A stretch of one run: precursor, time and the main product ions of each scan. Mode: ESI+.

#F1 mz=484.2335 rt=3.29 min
263.1388:100 145.0501:90 311.1411:65 215.1429:61 359.7247:41 192.1067:40 407.9594:38 225.1211:38 341.7118:37 183.0719:36 217.0806:35 197.1330:35 441.7104:35 384.2276:33 189.0876:30 253.1120:29 155.0824:28 199.1141:27 198.1219:26 412.8831:26 432.7076:26 185.1629:26

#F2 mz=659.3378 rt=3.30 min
245.1161:100 217.1329:38 268.1663:15 246.1165:15 489.2262:13 171.1106:12 273.1591:12 392.1962:9 316.2063:8 298.1633:8 345.1375:8 298.7772:7 489.2650:7 495.8088:7 244.1235:7 524.7791:6 432.7626:6 603.0081:6 509.7792:6 252.7797:6 387.2309:6 497.3948:6

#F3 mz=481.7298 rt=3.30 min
263.1369:100 215.1382:32 197.1320:24 189.0892:23 189.1254:17 192.0988:14 145.0519:13 163.0556:11 341.1622:11 264.1418:11 179.0921:11 400.2146:11 382.1935:11 228.1266:10 150.9319:10 194.1085:10 352.2285:9 171.1102:9 172.0053:9 225.1232:9 235.1095:9 373.6740:8

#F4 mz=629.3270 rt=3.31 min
447.2301:100 157.1337:84 528.2577:77 447.7426:62 429.2133:54 414.2159:49 528.7620:48 185.1256:38 529.2659:32 456.7408:29 537.7573:28 438.2310:26 244.1239:23 537.2714:22 226.1170:21 519.7573:21 429.7259:20 226.1437:19 372.1950:18 145.0483:17 519.2394:16 420.1512:16

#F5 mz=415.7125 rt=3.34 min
183.1142:100 201.1228:51 229.1228:37 357.1855:30 228.1372:26 211.1105:25 244.0882:24 294.1423:22 226.0811:21 340.1772:19 409.2099:17 295.1392:16 184.1168:16 216.0984:16 327.2110:15 156.1270:15 155.1176:14 313.1193:14 314.8037:14 199.0716:14 167.0469:13 189.8868:13

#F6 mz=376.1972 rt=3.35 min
197.1283:100 263.1408:83 355.1629:23 337.1805:17 264.1419:16 166.0593:16 321.1853:16 225.1279:15 251.1514:13 176.1179:12 226.1168:12 198.1234:11 215.1330:11 234.1211:11 244.0967:10 167.0860:9 209.0934:9 235.1234:9 204.8872:8 181.0644:8 360.6783:8 242.1531:8

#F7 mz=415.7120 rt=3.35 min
183.1108:100 201.1228:52 229.1341:37 228.1343:30 229.1172:30 244.0913:26 298.7373:26 211.1066:24 342.1983:22 294.1442:20 359.1245:17 340.1459:17 295.1339:17 408.2127:17 226.0869:16 357.2189:14 185.1728:14 199.0696:14 156.1017:13 412.2501:13 393.2181:13 251.1577:12

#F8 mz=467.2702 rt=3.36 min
157.1356:100 375.2083:64 226.1191:57 375.7050:49 185.1278:40 389.1872:35 390.1822:18 375.2507:16 366.7023:15 158.1376:13 325.1809:12 202.0865:11 248.1619:10 213.1250:9 376.2067:9 433.2042:8 292.1338:8 296.1903:8 431.7440:7 366.2368:7 324.6792:7 251.1638:7

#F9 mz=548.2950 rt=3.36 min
447.2265:100 456.2356:54 447.7387:43 157.1406:40 456.7285:29 226.1217:27 438.2249:26 185.1276:25 448.2300:20 414.2127:19 439.2364:18 192.1041:17 387.7023:17 420.2173:16 361.2095:15 414.7198:15 202.0857:15 513.5990:14 158.1339:14 437.7189:13 456.7632:13 387.7306:13

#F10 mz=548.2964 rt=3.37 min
447.2297:100 447.7339:93 157.1343:57 456.2284:34 414.2245:32 438.2231:30 457.2416:26 447.2951:24 438.7206:21 456.7383:19 472.4920:17 415.2143:16 534.9872:16 226.1138:16 428.2120:16 197.1329:15 408.6978:15 318.1906:14 448.2492:14 205.1411:14 261.1252:14 325.6567:14

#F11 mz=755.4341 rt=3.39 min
355.1596:100 454.2237:78 226.1164:68 585.3093:45 198.1246:26 227.1297:18 596.3431:18 526.2646:17 587.3436:16 437.1978:15 167.0907:14 454.2777:14 552.9634:13 229.1112:13 625.3595:13 525.2626:13 146.0547:12 527.7604:12 569.5740:12 244.1312:11 426.2292:11 258.1095:11

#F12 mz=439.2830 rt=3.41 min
229.1548:100 183.1493:42 326.2099:33 230.1579:14 211.1453:12 239.1602:10 173.9785:10 417.1552:10 335.1661:9 195.1157:9 197.1277:9 372.8322:8 385.8180:8 263.1522:7 326.9247:7 201.1279:7 327.3407:7 198.1277:7 308.0812:7 204.8467:7 219.1444:7 225.1166:7

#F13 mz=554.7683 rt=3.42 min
347.6530:100 188.0716:72 183.1507:60 205.1008:60 326.2090:38 211.1432:32 416.2250:32 348.1622:31 415.2273:31 396.2103:29 396.1734:25 327.1976:25 189.0772:24 364.1775:23 439.2210:22 472.9268:20 230.1185:20 474.0893:19 338.6537:19 222.0950:19 425.0955:18 435.2346:18

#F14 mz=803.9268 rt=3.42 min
244.1292:100 245.1312:20 440.2478:17 302.1334:16 192.1061:15 173.1308:14 169.1456:11 147.0833:10 179.1206:10 281.1477:9 579.1350:8 201.1303:8 517.8572:7 532.9249:6 170.0947:6 216.1257:6 228.0985:6 536.4156:6 604.6816:6 338.0383:6 443.2749:5 216.1020:5

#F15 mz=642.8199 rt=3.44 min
302.1367:100 244.1327:30 303.1490:24 385.7088:17 241.1303:14 181.1016:13 148.0717:12 145.0552:11 329.1738:11 173.1403:10 324.7886:10 597.0778:10 221.0932:10 269.1283:10 275.8546:10 155.0785:10 469.0006:10 197.9983:9 495.9881:9 305.1393:9 198.1246:9 304.1742:9

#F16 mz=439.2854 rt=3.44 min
229.1549:100 326.2104:47 183.1499:41 211.1506:24 230.1533:16 327.2148:13 300.1108:13 145.0458:13 167.9564:13 298.9843:13 306.1830:12 308.1895:12 266.8866:12 372.0646:12 203.8985:11 388.0309:11 212.1485:11 280.1015:11 262.2742:11 319.8223:11 407.2248:11 432.0513:11

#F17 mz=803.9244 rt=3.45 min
244.1288:100 147.0791:19 245.1222:11 440.2717:11 192.1081:10 246.1299:9 173.1295:8 558.0132:8 570.6638:8 441.2514:7 209.1303:7 480.5538:7 648.9460:7 681.3801:7 446.2245:7 622.8502:7 684.0239:7 686.9909:7 309.1357:6 399.0894:6 264.0861:6 589.6381:6

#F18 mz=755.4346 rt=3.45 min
355.1609:100 226.1191:79 454.2238:64 585.3257:64 586.3229:33 167.0830:32 426.2318:31 356.1631:26 525.2785:22 624.3231:17 279.1433:16 227.1182:13 560.4919:13 497.2877:13 357.1669:12 455.2181:12 437.2061:12 488.2757:12 229.1199:12 183.1107:12 551.3048:12 496.7503:11

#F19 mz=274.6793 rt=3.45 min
253.1658:100 175.1216:95 262.1699:49 158.0902:49 271.1822:46 185.1036:44 183.1469:36 263.1346:35 254.1749:32 263.1737:24 211.1417:23 166.0929:23 185.1346:23 208.1423:23 156.1159:22 157.1125:21 187.0085:20 191.0055:20 199.1256:19 246.1096:19 194.1192:18 156.9997:18

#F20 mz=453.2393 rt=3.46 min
216.0968:100 244.0919:82 435.2739:77 322.1857:68 228.1302:53 181.0592:39 209.0562:37 227.0660:35 253.1617:32 436.2242:32 165.0592:31 226.0820:30 199.0678:29 367.1523:28 157.0617:24 166.0893:24 314.6721:23 341.1158:22 357.1544:22 437.7295:22 358.1255:21 426.7286:21

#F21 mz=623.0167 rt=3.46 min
244.1259:100 147.0756:25 245.1253:25 198.1117:24 235.1064:21 372.2069:21 585.2972:20 226.1158:20 263.1343:20 181.0652:20 386.6723:19 613.0548:17 274.9388:17 279.8758:16 621.2913:16 529.0682:15 349.0572:15 514.3331:15 401.1820:15 216.1174:15 558.9072:15 444.4609:14

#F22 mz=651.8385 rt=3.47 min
244.1300:100 169.1343:18 310.2063:17 147.0778:15 194.1303:13 440.2546:13 255.1532:12 166.1111:12 601.4000:12 471.7568:11 226.1773:10 236.0197:10 425.7068:10 520.0972:10 231.1910:10 531.4778:10 256.9322:10 197.1295:9 492.7501:9 215.1136:9 502.8659:9 155.0833:9

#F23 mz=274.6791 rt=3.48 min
175.1187:100 253.1648:80 271.2039:52 263.1436:37 211.1435:37 271.1800:35 158.0991:34 185.1080:26 262.1479:25 194.1137:24 156.1120:22 160.9937:21 254.1791:19 200.1079:16 157.1078:16 270.1957:15 245.1328:15 272.1889:14 155.0880:13 166.0911:12 225.1949:12 177.1245:12

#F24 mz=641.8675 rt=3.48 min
244.1266:100 147.0788:24 173.1275:20 245.1338:16 440.2605:9 201.1243:8 226.1274:8 302.1513:7 211.1060:6 267.0887:6 183.1329:6 340.1904:5 553.6761:5 323.6888:5 522.7640:5 481.2602:5 436.7192:5 299.0258:5 367.0934:5 512.9366:5 558.2948:5 153.0926:5

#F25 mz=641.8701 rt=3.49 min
244.1291:100 173.1315:16 147.0799:11 245.1348:9 440.2509:5 201.1247:4 215.1363:3

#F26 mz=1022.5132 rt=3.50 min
806.4455:100 230.1368:83 194.1163:74 807.4297:67 164.1057:64 212.1262:46 776.4706:42 824.4176:37 152.0722:34 195.0786:32 261.1594:32 777.4308:31 675.3398:30 546.2564:30 776.4172:28 153.0746:26 178.0941:24 231.1685:24 231.1403:24 319.1887:23 374.1705:23 986.4886:22

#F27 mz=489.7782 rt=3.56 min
244.1303:100 147.0810:41 428.2612:36 245.1323:20 169.1308:17 437.2381:17 428.3002:15 338.1282:15 197.1281:14 262.1372:14 213.1265:13 164.0567:13 227.1065:12 147.1192:12 369.2270:11 484.3276:11 246.1411:11 305.1591:10 426.2894:10 377.2074:10 208.8604:10 255.0850:10

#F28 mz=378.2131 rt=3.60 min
226.1153:100 355.1656:53 198.1208:38 171.1107:27 241.0846:18 258.1261:18 243.1409:17 227.1235:17 369.1143:16 215.0083:14 365.1270:12 182.8571:12 327.1911:11 153.0985:11 229.1239:11 190.9731:10 271.2353:10 358.1841:10 268.1707:10 338.1463:10 153.0688:10 172.1048:10

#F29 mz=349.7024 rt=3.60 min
211.1437:100 226.1183:97 339.2029:74 321.1921:49 327.1579:44 183.1543:41 198.1225:31 258.1096:30 189.1139:29 166.0858:22 339.2318:21 310.1308:21 240.0938:21 203.1130:19 214.0882:19 288.8667:18 295.1663:18 189.0509:16 153.1033:16 240.9058:16 265.1911:16 196.8817:15

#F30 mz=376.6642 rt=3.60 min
226.1211:100 355.1623:38 227.1298:34 355.1982:33 258.1130:26 198.1255:24 356.1671:21 241.0949:20 167.0801:18 182.9919:17 199.1558:15 368.1195:15 171.0387:14 250.0274:14 365.1230:14 212.1170:13 254.0551:13 221.9933:12 241.0205:12 201.1207:12 262.0865:11 165.9793:11

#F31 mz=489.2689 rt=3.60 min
169.1347:100 428.2593:90 369.2318:82 409.2032:41 338.1353:39 197.1264:34 429.2723:29 409.2315:23 371.2480:21 315.1833:20 155.0846:19 175.1172:18 213.0881:17 437.2036:17 389.4605:17 147.1259:16 411.8864:16 403.1720:15 369.7422:15 244.1251:14 327.9292:12 167.0779:12

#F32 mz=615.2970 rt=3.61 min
492.7466:100 507.2539:63 492.2501:59 507.7487:59 483.7371:37 493.2471:30 489.7350:26 193.0583:22 166.0911:22 152.0763:22 153.0738:20 492.3319:19 194.0776:18 322.1825:17 151.0802:17 180.0709:16 484.2377:16 507.3400:16 508.2434:16 493.7511:16 156.1205:15 279.0243:15

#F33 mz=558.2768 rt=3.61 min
435.7266:100 435.2215:86 451.2285:29 436.2297:23 450.7306:22 468.2611:19 548.3619:19 449.0918:18 166.0898:17 426.7154:17 436.7550:16 322.1854:16 352.6967:16 180.0641:16 277.0814:16 360.1875:16 175.1145:15 362.1979:15 432.7245:14 360.2537:14 199.1919:13 433.4734:13

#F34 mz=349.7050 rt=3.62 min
226.1172:100 211.1444:32 339.2018:31 183.1518:17 198.1252:17 227.1223:15 258.1123:14 338.1394:11 183.1149:11 241.0856:11 230.1148:10 321.1956:10 167.0824:9 327.1604:8 196.0999:7 189.1146:6 328.1631:6 322.1928:6 209.1008:6 203.1133:6 213.0922:5 191.0854:5

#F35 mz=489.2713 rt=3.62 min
428.2574:100 169.1327:88 369.2390:50 197.1326:28 338.1314:26 437.2128:16 170.1420:16 369.7318:15 195.0805:15 429.2632:15 167.0797:13 409.2061:13 371.2441:12 166.0920:10 411.2445:10 198.1384:9 339.1340:9 229.1524:8 213.0916:8 175.1219:8 412.2304:7 155.0836:7

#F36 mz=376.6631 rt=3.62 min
226.1167:100 355.1599:68 198.1236:32 365.1195:24 356.1573:20 243.1430:17 148.9861:17 171.1155:15 355.2271:15 226.1512:14 365.1488:14 183.1340:13 198.0860:11 250.0229:11 258.1256:11 239.0714:10 316.0652:10 357.1731:10 172.0050:10 154.0126:10 157.9961:10 232.0684:9

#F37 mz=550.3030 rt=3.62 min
201.1252:100 229.1133:33 183.1144:31 175.1223:23 326.2104:23 200.1366:23 342.2131:14 228.1394:13 211.1133:11 379.7090:11 515.3447:10 288.1995:10 229.1550:9 401.3160:9 244.1038:9 155.1224:9 167.0197:9 541.3621:8 169.1152:8 325.7574:8 279.1298:8 327.2006:8

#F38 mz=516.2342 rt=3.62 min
516.2304:100 396.1997:31 175.1180:29 507.2149:15 396.6966:15 507.7415:13 428.2519:10 181.0969:9 397.1947:9 338.1388:9 371.2486:9 243.0782:9 207.0222:8 266.9971:7 189.0766:7 383.2727:7 251.0451:7 339.1019:7 385.9944:7 178.0632:7 378.6513:6 430.8033:6

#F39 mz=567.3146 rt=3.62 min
169.1382:100 197.1306:67 338.1421:36 241.0820:35 328.2220:22 231.1840:21 287.2030:16 323.1894:16 361.7769:13 408.1635:12 230.1067:12 396.1475:12 296.1825:12 185.1664:11 241.1871:11 170.1426:11 223.1056:11 223.0360:10 245.1855:10 257.0579:10 355.1603:10 288.1935:10

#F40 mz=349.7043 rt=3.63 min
226.1189:100 183.1469:37 339.2011:36 211.1426:29 227.1238:25 198.1240:20 321.1924:18 327.1637:16 189.1154:12 258.1031:11 156.1136:10 258.1291:9 338.1301:9 241.0810:9 183.1091:8 213.0882:8 340.2021:8 155.1246:8 195.0759:7 240.0938:6 230.1192:6 311.1797:6

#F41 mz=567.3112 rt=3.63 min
169.1342:100 197.1319:38 241.0838:20 328.2185:19 156.0098:15 216.1387:14 215.1383:13 338.1371:13 324.1965:13 198.1285:13 469.4416:13 255.0981:12 410.1700:12 239.0444:12 185.0047:12 226.1241:12 420.6942:11 281.0555:11 515.9615:11 237.8927:11 339.1440:10 371.2303:10

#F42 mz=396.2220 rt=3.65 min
322.1898:100 305.1616:48 288.2013:41 294.1409:41 253.1663:38 166.0889:30 199.0758:28 323.2034:27 226.0742:20 181.0589:20 209.0605:19 183.1162:18 353.6516:14 314.6737:14 175.1182:13 244.0956:13 311.1629:13 155.1193:12 200.1422:12 306.1665:12 232.1333:12 171.1165:12

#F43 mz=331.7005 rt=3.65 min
322.1916:100 253.1647:89 288.2070:81 166.0880:79 305.1671:55 289.2071:44 237.1528:40 155.1156:32 218.8641:30 199.1860:29 263.1401:28 200.1509:27 175.1199:27 209.1646:25 323.1851:25 171.1089:21 182.1643:21 270.1982:20 280.1712:19 193.0997:19 167.1248:19 183.1166:18

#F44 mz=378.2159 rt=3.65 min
226.1181:100 198.1203:66 212.1028:32 355.1488:31 227.1144:27 230.1071:26 258.1064:21 226.1692:18 333.1468:18 370.2146:17 311.1743:17 203.9867:16 281.9065:16 366.1378:16 252.0992:15 298.0437:15 271.0558:15 184.1153:14 255.1324:14 159.0637:14 212.8853:14 227.1387:14

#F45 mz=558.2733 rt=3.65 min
435.2280:100 435.7240:64 436.2271:49 450.2245:43 441.2176:30 387.7131:26 450.7316:23 175.1212:21 426.7144:20 228.0840:19 549.3522:19 226.0850:17 360.1839:16 146.0621:16 465.2845:16 432.7112:15 334.1555:14 417.7190:14 450.8066:14 322.2206:14 401.2197:14 441.7145:13

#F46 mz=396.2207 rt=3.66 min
322.1862:100 294.1447:69 305.1596:29 199.0722:27 288.1995:23 323.1895:23 253.1638:21 166.0860:21 185.1047:19 175.1219:19 226.0808:19 181.0602:18 209.0541:16 200.1400:12 183.1129:10 295.1479:10 244.0963:9 270.1923:9 199.1793:8 314.6777:8 228.1347:8 198.0914:7

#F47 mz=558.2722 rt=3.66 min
435.2292:100 435.7294:32 450.2289:26 441.2167:20 192.0605:15 322.1848:13 401.2180:13 401.7227:13 450.7626:12 548.3444:12 277.8297:12 450.7251:12 228.0943:11 436.7306:11 145.0520:10 336.6899:10 435.7984:10 223.0524:10 496.6502:9 178.0368:9 436.2603:9 322.1070:9

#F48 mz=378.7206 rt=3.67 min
226.1153:100 198.1244:50 355.1594:27 241.0894:17 227.1198:15 253.1646:15 310.1345:14 252.0505:13 179.0114:11 198.8599:11 197.1298:11 270.1921:11 195.0727:10 195.1121:10 199.1309:10 295.1419:10 157.0644:9 171.1241:9 201.1266:9 335.1665:9 221.1340:8 165.9777:8

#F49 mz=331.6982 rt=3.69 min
322.1873:100 166.0867:79 253.1661:71 288.1993:68 305.1574:46 175.1222:33 155.1196:31 200.1433:30 289.2245:25 183.1101:24 280.1673:20 289.2009:19 199.1798:18 218.8762:18 322.2320:18 323.1852:18 206.1370:16 314.6724:16 250.1449:15 270.2177:14 218.1389:14 171.1102:14

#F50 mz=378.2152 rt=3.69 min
226.1166:100 355.1628:58 171.1125:24 198.1235:15 231.1733:9 227.1183:9 155.0816:9 356.1574:8 327.1669:8 230.1109:7 258.1104:7 178.1544:7 267.8885:6 311.8740:6 270.9144:6 153.1022:6 201.1203:6 209.1072:6 283.1628:6 284.9221:6 199.1366:6 166.0215:5

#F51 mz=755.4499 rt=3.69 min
226.1185:100 355.1633:100 585.3222:53 454.2280:35 198.1209:26 586.3370:18 525.2627:16 455.2383:15 356.1765:15 567.3068:14 568.2939:13 227.1172:10 357.1621:8 258.1226:8 426.2185:7 525.3069:7 497.2802:7 454.3088:7 526.2733:7 412.1764:6 470.2572:6 587.3328:6

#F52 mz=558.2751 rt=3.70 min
435.2278:100 435.7268:33 450.2331:25 322.1853:18 166.0854:13 175.1191:13 450.7262:12 432.1421:11 322.2234:10 435.3142:9 459.2362:9 334.1046:9 468.7371:8 339.1741:8 441.2340:8 165.0658:7 437.2750:7 164.0760:7 298.1833:7 323.1743:7 377.2133:7 450.2887:7

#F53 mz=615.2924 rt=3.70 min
492.2491:100 492.7527:92 507.7528:61 507.2590:57 493.2548:28 498.2444:28 483.7368:26 484.2313:26 166.0888:24 160.0379:22 435.2731:20 516.7504:19 489.7547:18 223.0751:18 498.7440:17 508.2645:16 352.1155:15 507.3019:15 201.0101:15 401.2856:14 492.8115:14 435.3025:14

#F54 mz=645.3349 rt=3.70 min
215.1424:100 194.1167:33 216.1421:27 316.1821:22 212.1276:19 231.1398:18 296.1229:18 230.1487:17 478.7629:16 415.2406:14 570.6473:14 467.7502:14 537.3111:14 183.1418:13 335.0845:13 406.3993:13 149.0638:13 434.1713:12 518.3384:12 475.3159:12 153.0200:12 524.4268:12

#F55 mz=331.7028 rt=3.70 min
322.1866:100 288.2049:89 166.0844:67 253.1664:56 200.1413:47 155.1200:43 305.1660:36 175.1217:34 279.1709:31 171.1140:27 183.1339:26 269.1581:25 206.1431:25 323.1856:22 280.1792:21 218.8638:21 183.1116:20 314.6776:19 254.8906:18 285.1454:18 209.1664:17 254.1694:16

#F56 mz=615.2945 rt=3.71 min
492.2513:100 492.7534:76 507.7550:75 507.2649:48 263.1483:35 199.0756:29 166.0868:27 492.3103:24 179.0844:20 508.2561:19 145.0488:19 507.3075:18 508.7737:17 516.7568:16 295.2590:15 477.6742:15 489.7362:15 163.0513:15 243.0986:15 339.1624:14 352.1260:14 322.1821:14

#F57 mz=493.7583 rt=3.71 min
370.7165:100 371.2092:61 435.2729:46 386.2172:37 278.1487:33 322.1949:29 183.1558:28 385.7410:27 166.0827:26 362.1932:24 385.7112:24 336.6849:23 305.1698:22 233.1300:21 179.0766:21 376.6909:20 312.1744:20 155.0887:19 394.7224:19 372.2177:19 175.1174:19 314.6808:18

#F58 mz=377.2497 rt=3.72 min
197.1305:100 226.1171:97 355.1649:80 260.1907:35 253.1624:29 270.1851:24 147.1156:22 198.1317:21 225.1735:20 258.1020:20 157.1152:18 343.1303:18 327.1754:18 357.1833:17 377.2520:17 310.1311:17 229.1559:16 268.1610:15 199.1308:15 338.1970:15 312.0891:15 356.1831:15

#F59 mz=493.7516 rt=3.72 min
370.7033:100 371.2047:25 435.2672:20 394.7186:15 322.1834:15 385.7136:14 175.1170:13 306.1501:12 362.1973:12 377.2011:11 200.1331:10 395.2134:10 280.1775:9 297.1735:9 386.2091:9 152.0677:9 372.2141:9 436.2582:8 232.1293:8 150.0547:8 392.3788:8 305.1671:8

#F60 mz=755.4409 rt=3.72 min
226.1196:100 355.1613:98 585.3243:77 454.2363:57 198.1255:23 586.3401:22 426.2332:22 356.1624:19 455.2342:18 357.1788:16 525.2551:15 167.0801:14 268.1633:13 227.1228:12 526.2785:11 497.2760:10 327.1627:10 360.2148:10 624.3413:9 568.2982:9 243.1489:9 338.1355:9

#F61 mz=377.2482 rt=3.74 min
226.1191:100 355.1599:66 197.1315:34 198.1251:30 147.1192:26 356.1597:22 227.1233:17 253.1773:17 260.1938:12 171.1138:11 338.1368:11 270.1866:11 356.1909:10 258.1151:9 241.0958:8 338.1674:7 268.1716:7 225.1779:7 254.1681:7 357.1683:7 242.1932:7 231.1703:7

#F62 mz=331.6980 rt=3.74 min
288.2025:100 166.0886:73 322.1920:72 253.1704:54 200.1404:52 305.1591:43 175.1203:31 323.1918:27 183.1117:25 289.2142:22 158.0904:19 263.1483:19 185.1069:18 171.1132:16 237.1609:16 209.1579:15 314.6835:15 199.1807:15 218.1340:15 229.1568:15 167.0922:14 270.1920:13

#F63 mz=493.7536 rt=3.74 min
370.7073:100 371.2115:37 435.2695:26 385.7111:23 361.7042:18 165.0635:18 179.0825:17 371.7157:15 403.7282:15 279.1682:11 385.7424:11 386.7212:11 362.1833:10 322.1838:10 305.1663:9 297.1683:9 376.7041:9 178.0508:9 314.6686:9 441.8221:9 278.1464:9 288.1734:8

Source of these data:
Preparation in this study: Culture on 10% cheese curd agar 3 days, acetonitrile extraction with sonication 1 h, dried, redissolved in methanol; UPLC C18, water/ACN 0.1% formic acid gradient 10-100% B; Bruker compact or Impact II qTOF.
Study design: Pseudomonas psychrophila JB418 was grown on 10% cheese curd agar and extracted with acetonitrile for LC-MS/MS. Individual biological replicates, a pooled replicate, medium controls and solvent blanks were analysed.
This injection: run type: medium control; extract: acetonitrile; method: Bruker compact qTOF, 90% methanol; medium: 10% cheese curd agar
Data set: 20200311 Pseudomonas psychrophila sp JB418 MS2
